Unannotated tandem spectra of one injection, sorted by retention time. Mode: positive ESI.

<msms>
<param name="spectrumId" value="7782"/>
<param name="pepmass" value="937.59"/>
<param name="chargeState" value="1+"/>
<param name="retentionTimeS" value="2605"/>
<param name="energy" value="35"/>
<mz_values>347.12 377.33 497.23 509.23 659.41 681.13 682.38 685.65 709.13 775.39 821.04 901.29 906.41</mz_values>
<intensity_values>10 27 17 20 100 26 11 17 33 67 22 29 9</intensity_values>
</msms>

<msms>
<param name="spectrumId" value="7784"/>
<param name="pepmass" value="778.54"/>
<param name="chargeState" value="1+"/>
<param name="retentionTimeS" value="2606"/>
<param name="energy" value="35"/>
<mz_values>395.58 441.31 488.42 500.31 518.36 758.70</mz_values>
<intensity_values>11 7 6 100 75 3</intensity_values>
</msms>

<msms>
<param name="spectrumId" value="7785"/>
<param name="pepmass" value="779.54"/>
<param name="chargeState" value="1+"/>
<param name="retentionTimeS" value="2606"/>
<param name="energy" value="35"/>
<mz_values>441.27 500.30 501.13 518.25 519.42 595.52</mz_values>
<intensity_values>6 100 8 20 9 4</intensity_values>
</msms>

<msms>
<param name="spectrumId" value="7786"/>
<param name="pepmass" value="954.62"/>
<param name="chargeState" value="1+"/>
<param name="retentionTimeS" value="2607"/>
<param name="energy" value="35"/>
<mz_values>443.27 613.18 675.24 676.09</mz_values>
<intensity_values>29 100 27 53</intensity_values>
</msms>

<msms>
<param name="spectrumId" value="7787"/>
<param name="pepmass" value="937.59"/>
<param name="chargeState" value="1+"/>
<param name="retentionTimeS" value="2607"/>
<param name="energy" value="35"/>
<mz_values>357.32 468.93 519.67 659.44 681.29 775.81 919.43</mz_values>
<intensity_values>37 44 39 50 49 33 100</intensity_values>
</msms>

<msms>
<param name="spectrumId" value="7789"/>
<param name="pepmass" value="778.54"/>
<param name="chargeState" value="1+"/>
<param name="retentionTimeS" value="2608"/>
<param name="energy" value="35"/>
<mz_values>316.94 441.05 500.30 518.43 595.35</mz_values>
<intensity_values>6 3 100 54 31</intensity_values>
</msms>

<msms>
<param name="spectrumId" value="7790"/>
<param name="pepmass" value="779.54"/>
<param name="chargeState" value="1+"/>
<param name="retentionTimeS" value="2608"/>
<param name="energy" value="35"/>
<mz_values>441.18 442.14 500.35 501.42 518.29 519.56 595.41 596.44</mz_values>
<intensity_values>9 3 100 22 78 14 6 5</intensity_values>
</msms>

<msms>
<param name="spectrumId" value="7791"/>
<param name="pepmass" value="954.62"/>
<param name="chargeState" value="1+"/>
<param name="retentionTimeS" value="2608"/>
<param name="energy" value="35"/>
<mz_values>504.30 613.17 674.43 694.63</mz_values>
<intensity_values>7 100 7 44</intensity_values>
</msms>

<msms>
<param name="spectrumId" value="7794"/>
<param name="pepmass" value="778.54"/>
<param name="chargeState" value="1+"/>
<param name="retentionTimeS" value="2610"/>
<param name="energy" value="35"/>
<mz_values>441.37 500.36 518.28 596.06 760.16</mz_values>
<intensity_values>13 100 75 6 14</intensity_values>
</msms>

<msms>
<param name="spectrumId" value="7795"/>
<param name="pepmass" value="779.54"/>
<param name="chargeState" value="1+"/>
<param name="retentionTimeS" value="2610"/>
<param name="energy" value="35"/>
<mz_values>318.43 336.01 399.41 445.02 500.30 501.57 518.28 519.04 595.59</mz_values>
<intensity_values>32 38 15 7 100 11 23 17 52</intensity_values>
</msms>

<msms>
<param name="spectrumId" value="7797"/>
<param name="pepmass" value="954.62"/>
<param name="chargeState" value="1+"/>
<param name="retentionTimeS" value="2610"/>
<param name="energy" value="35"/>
<mz_values>613.81 698.05</mz_values>
<intensity_values>60 100</intensity_values>
</msms>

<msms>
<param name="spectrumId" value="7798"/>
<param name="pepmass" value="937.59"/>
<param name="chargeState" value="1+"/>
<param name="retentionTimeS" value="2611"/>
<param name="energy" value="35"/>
<mz_values>347.36 391.87 416.91 430.74 468.96 637.31 659.49 681.44 809.59 861.68</mz_values>
<intensity_values>10 7 8 14 36 6 44 100 15 26</intensity_values>
</msms>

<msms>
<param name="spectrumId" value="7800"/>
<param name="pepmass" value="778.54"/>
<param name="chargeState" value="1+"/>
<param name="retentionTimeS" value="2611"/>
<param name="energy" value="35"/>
<mz_values>500.32 500.93 517.91 595.62</mz_values>
<intensity_values>100 15 5 3</intensity_values>
</msms>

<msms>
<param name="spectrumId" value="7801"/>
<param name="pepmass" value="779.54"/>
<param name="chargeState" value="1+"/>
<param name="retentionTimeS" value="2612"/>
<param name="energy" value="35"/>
<mz_values>441.26 444.04 490.29 500.46 501.32 518.36 519.19 593.43 595.14 596.43</mz_values>
<intensity_values>5 8 3 100 26 87 12 4 5 5</intensity_values>
</msms>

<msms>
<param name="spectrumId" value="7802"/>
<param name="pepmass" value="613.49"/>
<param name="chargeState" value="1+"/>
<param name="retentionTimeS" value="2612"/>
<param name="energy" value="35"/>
<mz_values>241.26 259.18 333.27 335.29 337.34 341.28 369.34 397.32 451.49 475.42 489.42 501.51 503.44 515.29 517.26 521.45 529.35 539.47 543.46 557.40 577.32 595.36</mz_values>
<intensity_values>5 5 6 13 11 6 6 6 5 6 10 6 21 6 6 51 7 32 7 8 7 100</intensity_values>
</msms>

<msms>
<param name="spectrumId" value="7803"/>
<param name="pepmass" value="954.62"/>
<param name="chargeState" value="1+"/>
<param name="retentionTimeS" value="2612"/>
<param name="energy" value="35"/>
<mz_values>316.09 504.50 675.14 760.53 792.67 933.08</mz_values>
<intensity_values>20 32 19 8 9 100</intensity_values>
</msms>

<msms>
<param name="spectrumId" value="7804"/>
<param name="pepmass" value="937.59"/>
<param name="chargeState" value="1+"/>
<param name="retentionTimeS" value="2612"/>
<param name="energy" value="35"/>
<mz_values>589.03 615.49 658.15 659.27 681.62 775.48</mz_values>
<intensity_values>26 10 12 100 77 70</intensity_values>
</msms>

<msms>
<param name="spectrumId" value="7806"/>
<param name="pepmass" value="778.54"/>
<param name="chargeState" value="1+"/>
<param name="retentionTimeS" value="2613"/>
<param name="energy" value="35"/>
<mz_values>359.31 444.05 500.39 518.26 713.97</mz_values>
<intensity_values>11 3 100 51 3</intensity_values>
</msms>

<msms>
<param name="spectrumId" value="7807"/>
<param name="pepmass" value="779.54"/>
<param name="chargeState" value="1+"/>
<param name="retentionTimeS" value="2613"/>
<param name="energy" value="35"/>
<mz_values>444.49 500.37 501.34 518.39 519.29 593.13 595.61 596.61 663.84 733.10</mz_values>
<intensity_values>7 100 29 84 46 5 4 2 7 7</intensity_values>
</msms>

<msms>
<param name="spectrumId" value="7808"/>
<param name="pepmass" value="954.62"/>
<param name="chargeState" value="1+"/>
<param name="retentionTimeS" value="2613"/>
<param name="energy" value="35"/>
<mz_values>613.48 627.13</mz_values>
<intensity_values>94 100</intensity_values>
</msms>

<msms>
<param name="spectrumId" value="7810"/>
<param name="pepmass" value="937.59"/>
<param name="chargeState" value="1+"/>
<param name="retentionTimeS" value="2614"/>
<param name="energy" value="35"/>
<mz_values>321.33 658.25 659.55 681.28</mz_values>
<intensity_values>31 20 36 100</intensity_values>
</msms>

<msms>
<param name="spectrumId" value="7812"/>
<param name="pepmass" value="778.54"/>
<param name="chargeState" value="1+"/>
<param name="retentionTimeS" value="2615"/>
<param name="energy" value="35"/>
<mz_values>443.98 500.23 500.89 517.72 518.36 595.50 615.64 616.46 759.39 760.48</mz_values>
<intensity_values>9 100 8 4 69 14 3 3 9 9</intensity_values>
</msms>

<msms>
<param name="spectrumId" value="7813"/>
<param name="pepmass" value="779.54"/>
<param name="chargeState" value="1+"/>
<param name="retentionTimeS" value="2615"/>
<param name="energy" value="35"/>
<mz_values>444.24 500.22 501.25 518.18 519.46 595.23 596.29 613.66 620.22</mz_values>
<intensity_values>16 100 36 84 23 5 2 4 6</intensity_values>
</msms>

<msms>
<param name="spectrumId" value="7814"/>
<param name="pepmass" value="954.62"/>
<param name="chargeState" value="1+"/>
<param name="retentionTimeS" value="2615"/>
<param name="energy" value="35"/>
<mz_values>517.41 613.39 698.74 848.79</mz_values>
<intensity_values>39 100 75 94</intensity_values>
</msms>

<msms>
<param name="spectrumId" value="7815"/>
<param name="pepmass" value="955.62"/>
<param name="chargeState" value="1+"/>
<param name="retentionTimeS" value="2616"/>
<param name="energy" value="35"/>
<mz_values>427.17 501.73 614.19 655.52 676.54 681.00 758.63 877.66 937.22</mz_values>
<intensity_values>62 20 15 18 9 100 45 60 10</intensity_values>
</msms>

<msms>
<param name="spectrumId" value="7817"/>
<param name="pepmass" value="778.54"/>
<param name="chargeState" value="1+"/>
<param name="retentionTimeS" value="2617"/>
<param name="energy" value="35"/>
<mz_values>386.31 461.25 500.29 518.31 521.54 595.50 759.96</mz_values>
<intensity_values>3 3 100 59 4 12 7</intensity_values>
</msms>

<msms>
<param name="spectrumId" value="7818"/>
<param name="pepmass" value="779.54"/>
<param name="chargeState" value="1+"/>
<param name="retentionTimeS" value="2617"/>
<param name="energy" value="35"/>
<mz_values>441.24 500.39 501.47 518.22 519.30 595.36 596.71 719.46 761.30</mz_values>
<intensity_values>10 100 35 51 15 10 8 4 3</intensity_values>
</msms>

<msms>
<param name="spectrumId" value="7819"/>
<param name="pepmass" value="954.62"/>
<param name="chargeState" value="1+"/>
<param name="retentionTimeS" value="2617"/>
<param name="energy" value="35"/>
<mz_values>676.18 832.42 952.31</mz_values>
<intensity_values>100 21 96</intensity_values>
</msms>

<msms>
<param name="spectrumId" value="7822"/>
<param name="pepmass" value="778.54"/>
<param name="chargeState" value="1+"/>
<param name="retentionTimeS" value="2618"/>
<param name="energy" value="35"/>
<mz_values>405.54 500.37 518.33 585.41 595.37 616.36 663.45</mz_values>
<intensity_values>2 100 82 7 14 2 3</intensity_values>
</msms>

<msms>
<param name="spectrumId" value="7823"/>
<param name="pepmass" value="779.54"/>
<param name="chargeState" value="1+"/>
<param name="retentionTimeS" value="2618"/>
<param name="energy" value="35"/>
<mz_values>467.29 500.42 501.45 518.36 519.21 581.69 596.45 688.73 742.21</mz_values>
<intensity_values>3 90 27 100 9 2 9 5 2</intensity_values>
</msms>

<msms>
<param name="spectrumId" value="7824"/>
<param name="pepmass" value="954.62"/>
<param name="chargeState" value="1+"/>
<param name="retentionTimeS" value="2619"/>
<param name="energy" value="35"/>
<mz_values>716.97 922.41</mz_values>
<intensity_values>24 100</intensity_values>
</msms>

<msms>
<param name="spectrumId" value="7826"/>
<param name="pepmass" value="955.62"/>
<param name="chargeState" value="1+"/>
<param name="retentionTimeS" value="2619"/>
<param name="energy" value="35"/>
<mz_values>767.90 777.40 794.61 939.65</mz_values>
<intensity_values>31 100 76 15</intensity_values>
</msms>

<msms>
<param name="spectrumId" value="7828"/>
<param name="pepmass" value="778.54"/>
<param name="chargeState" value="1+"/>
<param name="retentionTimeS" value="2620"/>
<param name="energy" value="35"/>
<mz_values>257.19 500.35 518.34 595.37</mz_values>
<intensity_values>15 100 54 38</intensity_values>
</msms>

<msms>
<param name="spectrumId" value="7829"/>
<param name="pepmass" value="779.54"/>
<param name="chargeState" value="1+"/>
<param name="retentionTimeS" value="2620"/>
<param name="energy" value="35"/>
<mz_values>441.13 500.30 501.42 518.23 519.27 595.47</mz_values>
<intensity_values>5 91 49 100 20 20</intensity_values>
</msms>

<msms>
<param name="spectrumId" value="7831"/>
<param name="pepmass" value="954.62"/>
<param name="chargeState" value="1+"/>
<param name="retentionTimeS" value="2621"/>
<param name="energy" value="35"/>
<mz_values>403.49 675.28 936.76</mz_values>
<intensity_values>100 65 42</intensity_values>
</msms>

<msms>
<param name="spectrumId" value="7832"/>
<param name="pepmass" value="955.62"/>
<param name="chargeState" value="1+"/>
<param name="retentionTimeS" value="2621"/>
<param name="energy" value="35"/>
<mz_values>595.39 677.30</mz_values>
<intensity_values>80 100</intensity_values>
</msms>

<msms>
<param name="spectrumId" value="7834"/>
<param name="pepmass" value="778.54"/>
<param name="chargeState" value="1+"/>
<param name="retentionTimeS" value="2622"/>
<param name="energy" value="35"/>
<mz_values>488.86 490.33 500.17 518.35 595.36</mz_values>
<intensity_values>5 6 98 100 34</intensity_values>
</msms>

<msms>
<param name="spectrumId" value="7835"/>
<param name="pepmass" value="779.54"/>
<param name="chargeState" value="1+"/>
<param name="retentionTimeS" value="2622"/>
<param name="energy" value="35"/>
<mz_values>500.43 501.34 518.32 519.02 595.46</mz_values>
<intensity_values>100 26 72 4 7</intensity_values>
</msms>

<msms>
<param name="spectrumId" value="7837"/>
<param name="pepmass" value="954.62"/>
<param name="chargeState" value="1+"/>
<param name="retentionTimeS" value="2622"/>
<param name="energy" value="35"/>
<mz_values>613.40 698.50 918.13</mz_values>
<intensity_values>47 100 20</intensity_values>
</msms>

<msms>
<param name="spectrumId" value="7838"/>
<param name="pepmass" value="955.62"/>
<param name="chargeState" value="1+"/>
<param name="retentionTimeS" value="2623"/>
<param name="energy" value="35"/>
<mz_values>329.04 614.79 744.77 792.47 928.37</mz_values>
<intensity_values>21 50 66 77 100</intensity_values>
</msms>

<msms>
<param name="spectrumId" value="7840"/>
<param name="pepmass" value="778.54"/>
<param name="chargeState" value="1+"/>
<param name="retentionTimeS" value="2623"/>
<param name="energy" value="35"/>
<mz_values>500.56 518.17 760.48</mz_values>
<intensity_values>56 100 6</intensity_values>
</msms>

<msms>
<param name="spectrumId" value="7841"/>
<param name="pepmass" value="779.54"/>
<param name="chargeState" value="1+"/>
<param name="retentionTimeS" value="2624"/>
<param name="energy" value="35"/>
<mz_values>462.51 500.23 501.43 518.25 519.04 595.49</mz_values>
<intensity_values>5 100 49 61 27 28</intensity_values>
</msms>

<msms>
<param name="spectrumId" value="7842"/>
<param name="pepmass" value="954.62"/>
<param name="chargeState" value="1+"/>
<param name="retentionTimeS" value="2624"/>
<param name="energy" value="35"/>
<mz_values>346.81 613.15 613.76 908.63 927.19</mz_values>
<intensity_values>17 84 33 10 100</intensity_values>
</msms>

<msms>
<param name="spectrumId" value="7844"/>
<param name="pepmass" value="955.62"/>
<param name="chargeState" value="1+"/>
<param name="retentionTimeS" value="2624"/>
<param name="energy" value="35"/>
<mz_values>571.38 587.71 612.95 677.29 896.67 927.49</mz_values>
<intensity_values>35 100 11 7 22 36</intensity_values>
</msms>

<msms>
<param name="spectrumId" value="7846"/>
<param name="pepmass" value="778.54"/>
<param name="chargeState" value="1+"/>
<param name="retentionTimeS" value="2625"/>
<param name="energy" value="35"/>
<mz_values>500.40 518.25 595.57 615.86 759.64</mz_values>
<intensity_values>100 58 14 7 3</intensity_values>
</msms>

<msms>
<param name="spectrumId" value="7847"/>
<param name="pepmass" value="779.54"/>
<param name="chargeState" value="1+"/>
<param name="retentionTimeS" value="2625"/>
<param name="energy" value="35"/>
<mz_values>490.90 500.37 501.41 518.20 519.19 552.40 595.32</mz_values>
<intensity_values>5 100 22 69 26 2 4</intensity_values>
</msms>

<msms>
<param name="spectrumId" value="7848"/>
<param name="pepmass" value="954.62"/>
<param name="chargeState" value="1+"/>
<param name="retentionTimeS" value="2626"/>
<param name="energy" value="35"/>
<mz_values>613.45 937.64</mz_values>
<intensity_values>100 75</intensity_values>
</msms>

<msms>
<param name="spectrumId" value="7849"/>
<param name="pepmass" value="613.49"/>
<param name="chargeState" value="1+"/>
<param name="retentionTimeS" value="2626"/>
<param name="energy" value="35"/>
<mz_values>213.29 241.26 261.37 315.36 329.38 333.31 335.33 337.35 339.31 383.46 475.38 489.46 501.40 503.41 521.44 529.33 539.38 543.47 557.48 571.24 577.56 595.40</mz_values>
<intensity_values>4 5 4 4 5 7 11 8 4 4 4 11 5 20 50 10 29 9 5 4 6 100</intensity_values>
</msms>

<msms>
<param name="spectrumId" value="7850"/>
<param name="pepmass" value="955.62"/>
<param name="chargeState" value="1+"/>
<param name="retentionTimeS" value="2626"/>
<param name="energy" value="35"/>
<mz_values>613.68</mz_values>
<intensity_values>100</intensity_values>
</msms>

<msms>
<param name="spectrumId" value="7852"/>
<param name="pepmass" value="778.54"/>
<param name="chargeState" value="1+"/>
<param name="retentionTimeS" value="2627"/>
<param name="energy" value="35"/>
<mz_values>500.31 518.22 595.60 614.58</mz_values>
<intensity_values>100 95 12 30</intensity_values>
</msms>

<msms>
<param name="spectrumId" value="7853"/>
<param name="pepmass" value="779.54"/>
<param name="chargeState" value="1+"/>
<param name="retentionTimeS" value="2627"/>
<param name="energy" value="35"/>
<mz_values>317.23 441.24 497.16 500.35 501.39 518.32 519.22 519.98 595.52 596.63</mz_values>
<intensity_values>4 3 5 100 12 59 9 2 13 3</intensity_values>
</msms>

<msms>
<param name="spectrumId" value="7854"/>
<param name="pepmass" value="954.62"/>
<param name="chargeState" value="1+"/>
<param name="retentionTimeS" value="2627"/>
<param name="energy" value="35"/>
<mz_values>381.39 674.32 714.76 842.12</mz_values>
<intensity_values>100 87 34 70</intensity_values>
</msms>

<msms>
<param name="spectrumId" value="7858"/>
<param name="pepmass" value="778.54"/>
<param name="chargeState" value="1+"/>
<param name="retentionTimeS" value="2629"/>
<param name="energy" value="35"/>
<mz_values>500.30 518.20 760.74</mz_values>
<intensity_values>100 51 12</intensity_values>
</msms>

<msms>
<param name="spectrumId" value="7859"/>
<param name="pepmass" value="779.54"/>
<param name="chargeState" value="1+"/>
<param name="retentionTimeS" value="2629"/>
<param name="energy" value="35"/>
<mz_values>441.21 500.36 501.29 517.93 518.62 595.59</mz_values>
<intensity_values>3 100 16 28 21 9</intensity_values>
</msms>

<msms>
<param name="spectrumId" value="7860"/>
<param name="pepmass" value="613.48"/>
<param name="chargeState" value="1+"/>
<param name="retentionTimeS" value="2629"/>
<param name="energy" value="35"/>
<mz_values>315.30 333.30 335.33 337.35 351.32 355.38 475.39 489.38 491.41 503.30 515.33 517.22 521.42 529.41 531.48 539.46 543.41 557.30 571.49 577.41 594.90 595.50</mz_values>
<intensity_values>5 5 7 5 5 6 7 12 6 19 7 5 51 10 8 24 7 8 6 9 9 100</intensity_values>
</msms>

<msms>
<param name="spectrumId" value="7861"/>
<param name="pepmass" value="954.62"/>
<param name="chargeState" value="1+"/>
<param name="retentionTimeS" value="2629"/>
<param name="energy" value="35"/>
<mz_values>337.31 613.70</mz_values>
<intensity_values>14 100</intensity_values>
</msms>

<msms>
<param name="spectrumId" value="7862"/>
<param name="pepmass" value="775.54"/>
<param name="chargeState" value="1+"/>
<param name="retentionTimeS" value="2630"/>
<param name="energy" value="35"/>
<mz_values>343.38 347.42 355.25 365.17 387.03 471.26 517.20 611.21 612.78 613.54 625.66 636.57 637.75 638.75 649.72 679.47 697.44 721.49 739.26 745.43 753.32 757.34</mz_values>
<intensity_values>3 4 9 7 4 4 3 3 4 100 5 3 5 4 4 4 8 5 8 5 5 25</intensity_values>
</msms>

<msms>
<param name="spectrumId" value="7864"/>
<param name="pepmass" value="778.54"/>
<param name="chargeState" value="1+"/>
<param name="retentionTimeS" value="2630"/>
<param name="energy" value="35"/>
<mz_values>489.26 500.41 517.52 518.36 594.78 615.33</mz_values>
<intensity_values>3 100 7 53 13 8</intensity_values>
</msms>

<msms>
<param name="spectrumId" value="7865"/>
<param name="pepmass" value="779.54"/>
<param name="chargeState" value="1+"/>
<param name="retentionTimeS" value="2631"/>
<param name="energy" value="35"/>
<mz_values>255.94 351.04 500.29 501.52 518.33 519.51 595.91</mz_values>
<intensity_values>31 5 100 39 15 35 19</intensity_values>
</msms>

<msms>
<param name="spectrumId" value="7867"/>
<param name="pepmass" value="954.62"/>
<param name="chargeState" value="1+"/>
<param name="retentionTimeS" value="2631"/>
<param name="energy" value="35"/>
<mz_values>613.23 616.44 669.21 698.52 792.40 936.75</mz_values>
<intensity_values>100 21 9 23 40 21</intensity_values>
</msms>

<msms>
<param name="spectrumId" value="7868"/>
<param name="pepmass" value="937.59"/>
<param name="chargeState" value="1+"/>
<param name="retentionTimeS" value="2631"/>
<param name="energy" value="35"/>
<mz_values>303.40 310.57 601.31 613.28 626.06 658.67 659.48 681.16 685.57 775.73 821.03 869.47 893.20</mz_values>
<intensity_values>15 4 9 18 13 14 100 41 17 7 18 11 4</intensity_values>
</msms>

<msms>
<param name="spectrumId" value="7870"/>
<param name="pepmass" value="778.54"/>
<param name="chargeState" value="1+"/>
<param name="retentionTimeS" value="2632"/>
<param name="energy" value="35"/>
<mz_values>258.41 500.43 518.32 595.21 615.69 616.36 618.62</mz_values>
<intensity_values>15 100 77 3 10 3 8</intensity_values>
</msms>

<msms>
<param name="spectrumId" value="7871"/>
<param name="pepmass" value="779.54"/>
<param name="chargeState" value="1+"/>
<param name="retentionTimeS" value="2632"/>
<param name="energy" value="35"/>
<mz_values>441.44 500.28 501.24 518.27 519.27 595.77 596.43</mz_values>
<intensity_values>10 100 9 39 52 10 5</intensity_values>
</msms>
